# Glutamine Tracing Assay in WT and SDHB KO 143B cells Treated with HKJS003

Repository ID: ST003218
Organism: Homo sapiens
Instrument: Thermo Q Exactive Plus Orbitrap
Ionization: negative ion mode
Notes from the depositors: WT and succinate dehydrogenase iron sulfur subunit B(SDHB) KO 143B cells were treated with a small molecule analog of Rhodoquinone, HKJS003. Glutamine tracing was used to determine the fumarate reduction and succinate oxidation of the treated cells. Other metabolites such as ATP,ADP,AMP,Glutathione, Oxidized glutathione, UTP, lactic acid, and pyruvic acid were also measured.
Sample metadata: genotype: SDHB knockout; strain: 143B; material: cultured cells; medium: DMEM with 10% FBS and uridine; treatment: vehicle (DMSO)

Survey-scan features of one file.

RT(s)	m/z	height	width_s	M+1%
512	266.083	2.3e5	11	-
512	100.984	1.1e5	18	-
512	175.024	9.3e4	9	-
512	264.083	8.1e4	11	-
512	187.097	8.0e4	11	-
512	172.957	7.8e4	6	-
512	359.169	6.1e4	14	-
513	190.073	2.5e5	17	-
513	134.071	2.0e5	17	-
513	243.062	1.6e5	13	-
513	204.088	1.4e5	6	-
513	101.018	1.4e5	20	-
513	132.019	1.1e5	6	-
513	170.996	9.4e4	11	-
513	112.998	8.3e4	7	-
513	165.019	7.7e4	10	-
513	306.111	6.5e4	10	-
513	230.068	5.7e4	4	-
514	663.139	6.3e4	12	-
515	189.077	3.5e5	17	-
515	144.056	3.3e5	18	-
515	116.024	2.7e5	17	-
515	97.039	2.5e5	18	-
515	119.024	2.5e5	18	-
515	214.073	2.4e5	16	-
515	213.089	2.1e5	17	-
515	158.046	2.1e5	16	-
515	184.062	2.0e5	7	-
515	174.067	1.9e5	13	-
515	123.019	1.7e5	17	-
515	183.067	1.7e5	13	-
515	632.269	1.6e5	13	-
515	147.030	1.5e5	9	-
515	646.174	1.5e5	13	48
515	164.082	1.4e5	13	-
515	158.071	1.3e5	14	-
515	119.060	1.3e5	9	-
515	200.094	1.2e5	6	-
515	182.963	1.2e5	18	-
515	166.017	8.8e4	7	-
